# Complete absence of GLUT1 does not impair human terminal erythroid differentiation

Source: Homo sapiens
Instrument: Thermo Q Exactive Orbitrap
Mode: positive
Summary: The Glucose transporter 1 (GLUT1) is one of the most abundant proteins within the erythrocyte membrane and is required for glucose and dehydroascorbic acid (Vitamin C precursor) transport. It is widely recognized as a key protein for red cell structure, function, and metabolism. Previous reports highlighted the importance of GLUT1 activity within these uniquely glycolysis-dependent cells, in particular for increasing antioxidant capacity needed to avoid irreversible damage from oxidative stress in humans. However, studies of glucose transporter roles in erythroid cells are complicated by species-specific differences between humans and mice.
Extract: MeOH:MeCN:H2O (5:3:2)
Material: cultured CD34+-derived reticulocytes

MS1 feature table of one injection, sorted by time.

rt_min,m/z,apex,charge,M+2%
2.29,190.050,2.0e4,-,-
2.29,152.082,1.4e4,-,-
2.29,135.067,8.0e3,-,-
2.29,702.213,6.8e3,-,-
2.30,484.384,1.3e5,1,-
2.30,360.323,1.0e5,1,-
2.30,546.374,4.8e4,-,-
2.30,675.676,4.0e4,1,-
2.30,269.247,3.1e4,-,-
2.30,445.313,3.0e4,-,-
2.30,524.863,2.9e4,-,-
2.30,321.315,1.9e4,-,-
2.30,553.389,1.4e4,-,-
2.30,392.313,8.1e3,-,-
2.30,856.567,6.8e3,-,-
2.30,70.049,6.5e3,-,-
2.30,126.092,6.4e3,-,-
2.31,440.358,1.4e5,1,-
2.31,396.332,1.3e5,1,-
2.31,401.287,6.8e4,-,-
2.31,502.348,5.1e4,-,-
2.31,399.358,3.3e4,-,-
2.31,504.826,1.2e4,-,-
2.32,100.064,2.3e5,-,-
2.32,695.412,1.9e5,1,10
2.32,291.253,1.8e5,-,-
2.32,72.069,1.5e5,-,-
2.32,313.235,1.4e5,-,-
2.32,352.306,1.2e5,-,-
2.32,690.457,1.1e5,1,-
2.32,335.279,9.4e4,-,-
2.32,308.279,9.4e4,-,-
2.32,357.261,8.1e4,-,-
2.32,480.334,6.4e4,2,-
2.32,163.098,6.1e4,-,-
2.32,259.169,4.7e4,-,-
2.32,123.079,4.6e4,-,-
2.32,336.310,4.1e4,-,-
2.32,82.053,3.5e4,-,-
2.32,655.420,2.5e4,-,-
2.32,380.337,2.2e4,-,-
2.32,421.340,2.0e4,-,-
2.32,304.191,1.6e4,-,-
2.32,671.413,1.5e4,-,-
2.32,531.407,1.3e4,-,-
2.32,559.517,1.1e4,-,-
2.32,154.097,8.9e3,-,-
2.32,269.208,1.9e5,1,-
2.32,247.227,1.4e5,-,-
2.32,458.321,3.1e4,-,-
2.32,107.071,2.0e4,-,-
2.32,840.524,1.4e4,-,-
2.32,794.501,9.1e3,-,-
2.32,202.180,7.3e3,-,-
2.33,403.357,1.1e5,1,-
2.33,283.263,7.3e4,1,-
2.33,425.339,7.3e4,1,-
2.33,345.237,3.7e4,-,-
2.33,448.414,2.5e4,-,-
2.33,265.252,2.1e4,-,-
2.33,271.169,2.0e4,-,-
2.33,850.552,1.9e4,-,-
2.33,385.346,1.9e4,-,-
2.33,350.303,1.7e4,-,-
2.33,709.393,1.5e4,-,-
2.33,323.256,9.1e3,-,-
2.33,828.540,6.3e3,-,-
2.34,321.240,1.1e5,1,-
2.34,328.321,8.0e4,1,-
2.34,281.247,7.4e4,1,-
2.34,299.258,6.1e4,-,-
2.34,693.396,3.8e4,1,-
2.34,343.222,3.0e4,-,-
2.34,237.112,1.0e4,-,-
2.34,284.294,9.3e3,-,-
2.34,116.082,6.7e3,-,-
2.34,925.269,6.4e3,-,-
2.34,824.542,6.2e3,-,-
2.35,706.452,2.2e5,1,-
2.35,734.483,1.2e5,1,24
2.35,727.380,9.0e4,1,-
2.35,722.505,4.2e4,-,-
2.35,688.441,2.6e4,-,-
2.35,283.224,2.5e4,-,-
2.35,242.925,1.3e4,-,-
2.35,107.967,1.2e4,-,-
2.35,344.316,1.0e4,-,-
2.35,232.897,9.3e3,-,-
2.35,383.330,9.2e3,-,-
2.35,746.511,7.5e3,-,-
2.36,99.056,1.8e5,-,-
2.36,126.103,5.8e4,-,-
2.36,87.092,5.5e4,-,-
2.36,678.478,3.6e4,-,-
2.36,128.118,2.9e4,-,-
2.36,153.113,2.3e4,-,-
2.36,138.103,1.6e4,-,-
2.36,167.129,1.0e4,-,-
2.36,208.891,7.2e3,-,-
2.37,401.341,7.7e4,1,-
2.37,634.452,4.3e4,-,-
2.37,718.530,3.3e4,-,-
2.37,70.066,2.0e4,-,-
2.37,785.582,7.6e3,-,-
2.37,206.067,6.8e3,-,-
2.38,90.977,2.3e5,-,-
2.38,695.412,2.0e5,1,-
2.38,226.951,1.3e5,-,-
2.38,630.478,1.1e5,-,-
2.38,690.457,1.1e5,1,-
2.38,674.504,6.1e4,-,-
2.38,546.399,4.8e4,-,-
2.38,590.426,4.2e4,-,-
2.38,393.298,1.2e4,-,-
2.38,491.311,8.9e3,-,-
2.38,106.951,8.5e3,-,-
2.38,452.394,8.2e3,-,-
2.38,814.625,8.1e3,-,-
2.38,536.165,7.4e3,-,-
2.38,362.926,6.9e3,-,-
2.38,283.070,5.9e3,-,-
2.38,164.143,5.8e3,-,-
2.38,586.452,1.3e5,1,-
2.38,158.964,8.4e4,-,-
2.38,502.374,3.5e4,-,-
2.38,520.436,2.5e4,1,-
2.38,218.920,2.4e4,-,-
2.38,458.347,2.3e4,-,-
2.38,363.250,1.6e4,-,-
2.38,358.295,1.5e4,-,-
2.38,831.553,1.4e4,-,-
2.38,796.580,9.2e3,-,-
2.38,255.058,7.8e3,-,-
2.38,185.061,7.1e3,-,-
2.38,763.510,6.3e3,-,-
2.39,542.426,1.7e5,1,-
2.39,751.439,1.1e5,1,-
2.39,138.066,2.1e4,-,-
2.39,767.412,1.9e4,-,-
2.39,477.335,1.9e4,-,-
2.39,414.321,1.5e4,-,-
2.39,125.108,9.8e3,-,-
2.39,269.247,7.9e3,-,-
2.39,108.081,6.2e3,-,-
2.40,74.097,1.7e5,-,-
2.40,746.482,7.0e4,1,-
2.40,122.072,5.3e4,-,-
2.40,136.087,2.7e4,-,-
2.40,503.355,2.6e4,-,-
2.40,132.077,6.2e3,-,-
2.41,322.077,2.3e5,-,-
2.41,355.070,1.9e5,1,13
2.41,248.059,1.9e5,-,-
2.41,241.074,1.3e5,-,-
2.41,467.124,1.2e5,1,-
2.41,207.033,9.8e4,-,-
2.41,150.044,9.4e4,-,-
2.41,282.051,9.0e4,-,-
2.41,429.089,8.4e4,1,24
2.41,299.062,8.1e4,-,-
2.41,191.071,7.5e4,-,-
2.41,283.048,6.5e4,-,-
2.41,174.040,6.4e4,-,-
2.41,543.071,5.3e4,-,-
2.41,489.106,5.2e4,-,-
2.41,484.150,5.2e4,-,-
2.41,264.090,4.8e4,-,-
2.41,168.055,4.3e4,-,-
2.41,323.077,4.2e4,-,-
2.41,545.068,3.3e4,-,-
2.41,449.114,3.0e4,-,-
2.41,225.043,2.9e4,-,-
2.41,133.014,2.6e4,-,-
2.41,505.081,2.6e4,-,-
2.41,177.040,2.4e4,-,-
2.41,249.057,2.4e4,-,-
2.41,73.047,2.3e4,-,-
2.41,324.074,2.3e4,-,-
2.41,512.183,2.1e4,-,-
2.41,267.035,1.7e4,-,-
2.41,375.093,1.7e4,-,-
2.41,250.056,1.5e4,-,-
2.41,341.018,1.4e4,-,-
2.41,437.346,1.2e4,-,-
2.41,760.491,1.2e4,-,-
2.41,300.061,1.2e4,-,-
2.41,301.058,1.1e4,-,-
2.41,802.568,8.3e3,-,-
2.41,252.876,6.6e3,-,-
2.41,415.302,1.4e5,1,-
2.41,459.329,6.6e4,-,-
2.41,438.379,3.2e4,-,-
2.41,147.080,3.2e4,-,-
2.41,495.346,2.9e4,-,-
2.41,739.508,1.6e4,-,-
2.41,851.556,1.4e4,-,-
2.41,622.407,1.1e4,-,-
2.41,330.228,7.5e3,-,-
2.42,366.321,2.4e5,1,-
2.42,349.294,1.4e5,1,-
2.42,530.324,9.7e4,1,-
2.42,394.352,4.3e4,-,-
2.42,552.306,3.7e4,1,-
2.43,305.268,1.9e5,1,-
2.43,327.250,1.7e5,1,-
2.43,322.295,1.3e5,-,-
2.43,350.326,4.9e4,-,-
2.43,228.232,3.2e4,-,-
2.43,830.550,3.0e4,-,-
2.43,726.540,1.1e4,-,-
2.44,81.045,2.2e5,-,-
2.44,283.224,9.2e4,-,-
2.44,261.242,7.6e4,-,-
2.44,259.205,3.4e4,-,-
2.44,738.505,2.6e4,-,-
2.44,90.508,7.0e3,-,-
2.44,651.478,6.9e3,-,-
2.45,85.077,1.0e5,-,-
2.45,98.072,5.1e4,-,-
2.45,630.172,2.1e4,-,-
2.45,463.342,2.0e4,-,-
2.45,454.292,1.2e4,-,-
2.45,329.270,9.6e3,-,-
2.45,694.464,8.9e3,-,-
2.45,200.201,7.4e3,-,-
2.45,443.334,6.0e3,-,-
2.45,545.310,2.2e5,1,-
2.45,267.122,2.2e5,-,-
2.45,657.435,1.8e5,1,-
2.45,323.185,1.5e5,-,-
2.45,601.373,1.4e5,1,-
2.45,489.248,7.2e4,-,-
2.45,747.404,6.7e4,1,-
2.45,527.299,5.8e4,1,-
2.45,107.050,5.1e4,-,-
2.45,163.112,5.1e4,-,-
2.45,558.318,4.8e4,1,-
2.45,737.375,4.5e4,1,-
2.45,415.174,3.6e4,-,-
2.45,639.425,3.0e4,-,-
2.45,367.336,2.9e4,1,-
2.45,471.237,2.8e4,-,-
2.45,171.138,1.2e4,-,-
2.45,118.065,1.0e4,-,-
2.46,677.401,1.0e5,1,-
2.46,251.046,8.8e4,-,-
2.46,655.419,7.4e4,1,-
2.46,259.169,6.2e4,-,-
2.46,644.493,3.4e4,1,-
2.46,466.292,2.2e4,-,-
2.46,688.519,2.0e4,1,-
2.46,580.300,1.6e4,-,-
2.46,700.477,1.2e4,-,-
2.46,429.373,1.2e4,-,-
2.46,206.067,6.7e3,-,-
2.47,600.467,6.0e4,1,-
2.47,635.128,1.2e4,-,-
2.47,86.061,7.3e3,-,-
2.48,81.045,2.2e5,-,-
2.48,85.077,1.4e5,-,-
2.48,562.326,3.6e4,1,-
2.48,104.107,3.3e4,-,-
2.48,672.447,2.1e4,-,-
2.48,650.475,1.6e4,-,-
2.48,615.343,1.3e4,-,-
2.48,693.374,1.2e4,-,-
2.48,658.205,1.0e4,-,-
2.48,631.172,1.0e4,-,-
2.48,315.229,8.4e3,-,-
2.48,125.107,8.4e3,-,-
2.48,605.423,7.2e3,-,-
2.49,556.441,1.1e5,1,-
2.49,156.042,6.8e3,-,-
2.50,512.415,2.0e5,1,5
2.50,517.370,2.2e4,-,-
2.50,690.456,1.5e4,-,-
2.50,429.318,2.1e5,1,-
2.50,601.352,1.1e5,1,-
2.50,561.360,7.9e4,-,-
2.50,473.344,7.9e4,1,-
2.50,695.414,4.4e4,-,-
2.50,401.341,3.8e4,1,-
2.50,480.308,3.4e4,1,-
2.50,505.297,3.3e4,-,-
2.50,452.394,3.0e4,-,-
2.50,407.336,2.5e4,-,-
2.50,496.420,2.2e4,-,-
2.50,502.290,1.7e4,-,-
2.50,682.327,1.4e4,-,-
2.50,672.298,9.7e3,-,-
2.50,856.567,8.0e3,-,-
2.50,132.102,7.0e3,-,-
2.50,106.951,6.2e3,-,-
2.51,385.292,1.3e5,1,-
2.51,363.310,1.2e5,1,-
2.51,195.123,6.4e4,-,-
2.51,408.368,5.5e4,1,-
2.51,614.340,4.4e4,-,-
2.51,604.311,3.0e4,-,-
2.51,116.144,2.2e4,-,-
2.51,544.339,2.2e4,-,-
2.51,239.149,2.0e4,-,-
2.51,646.278,1.3e4,1,-
2.51,785.581,9.8e3,-,-
2.51,566.321,7.8e3,-,-
2.51,125.084,6.7e3,-,-
2.52,341.266,1.2e5,1,-
2.52,151.096,9.6e4,-,-
2.52,336.310,9.2e4,1,-
2.52,364.341,4.6e4,1,-
2.52,107.071,2.0e4,-,-
2.52,538.313,1.3e4,-,-
2.52,320.316,1.3e4,-,-
2.52,119.090,1.0e4,-,-
2.52,606.309,9.9e3,-,-
2.52,185.061,8.3e3,-,-
2.52,718.573,7.6e3,-,-
2.52,132.987,5.4e3,-,-
2.53,319.284,6.3e4,1,-
2.53,711.408,3.3e4,-,-
2.53,508.303,2.2e4,-,-
2.54,336.326,7.3e4,1,-
2.54,376.318,4.3e4,-,-
2.54,312.326,9.0e3,-,-
2.54,132.077,5.8e3,-,-
2.54,164.143,5.5e3,-,-
2.55,100.064,1.3e5,-,-
2.55,123.079,2.9e4,-,-
2.55,82.053,2.3e4,-,-
2.55,841.574,1.3e4,-,-
2.55,814.530,1.2e4,-,-
2.55,311.294,1.1e4,-,-
2.55,605.314,9.4e3,-,-
2.55,99.092,9.3e3,-,-
2.55,109.102,8.6e3,-,-
2.55,403.241,5.8e3,-,-
2.55,70.049,5.3e3,-,-
2.56,552.329,5.3e4,1,-
2.56,574.311,2.0e4,-,-
2.56,730.536,1.7e4,-,-
2.56,775.603,7.8e3,-,-
2.56,650.439,6.3e3,-,-
2.56,170.154,5.5e3,-,-
2.57,454.292,1.1e5,1,-
2.57,476.274,3.8e4,1,-
2.57,383.330,2.1e4,-,-
2.57,498.256,1.4e4,-,-
2.57,664.459,8.0e3,-,-
2.57,371.315,7.9e3,-,-
2.57,745.591,7.7e3,-,-
2.57,800.579,5.9e3,-,-
2.57,703.212,5.1e3,-,-
2.57,72.069,7.4e4,-,-
2.57,352.321,3.2e4,-,-
2.57,374.303,2.4e4,-,-
2.57,806.568,2.0e4,1,-
2.57,292.284,1.5e4,-,-
2.57,149.082,9.3e3,-,-
2.57,224.988,9.3e3,-,-
2.57,823.638,7.7e3,-,-
2.57,606.284,6.9e3,-,-
2.57,837.681,6.8e3,-,-
2.57,121.064,6.6e3,-,-
2.57,301.141,6.5e3,-,-
2.58,81.045,1.5e5,1,-
2.58,810.599,1.3e5,1,-
2.58,297.240,7.9e4,1,-
2.58,275.258,6.6e4,-,-
2.58,768.587,5.1e4,-,-
2.58,840.570,3.0e4,-,-
2.58,311.126,2.2e4,-,-
2.58,746.567,2.0e4,1,-
2.58,828.549,1.2e4,-,-
2.58,796.580,1.1e4,-,-
2.58,799.540,1.0e4,-,-
2.58,794.529,9.9e3,-,-
2.58,792.586,8.7e3,-,-
2.58,752.518,8.2e3,-,-
2.58,134.071,8.2e3,-,-
2.58,799.637,7.3e3,-,-
2.58,778.535,7.1e3,-,-
2.58,821.621,6.9e3,-,-
2.58,131.534,6.9e3,-,-
2.58,824.649,6.7e3,-,-
2.58,368.339,5.6e3,-,-
2.58,842.582,5.1e3,-,-
2.59,73.066,6.0e4,-,-
2.59,585.246,3.3e4,1,-
2.59,578.345,1.7e4,-,-
2.59,702.534,1.3e4,-,-
2.59,222.112,1.2e4,-,-
2.59,838.631,1.0e4,-,-
2.59,766.571,9.2e3,-,-
2.59,731.542,8.1e3,-,-
2.59,638.215,8.1e3,-,-
2.59,103.132,5.3e3,-,-
2.61,453.318,7.8e4,-,-
2.61,82.946,6.3e4,-,-
2.61,658.509,3.2e4,1,-
2.61,480.308,2.8e4,1,-
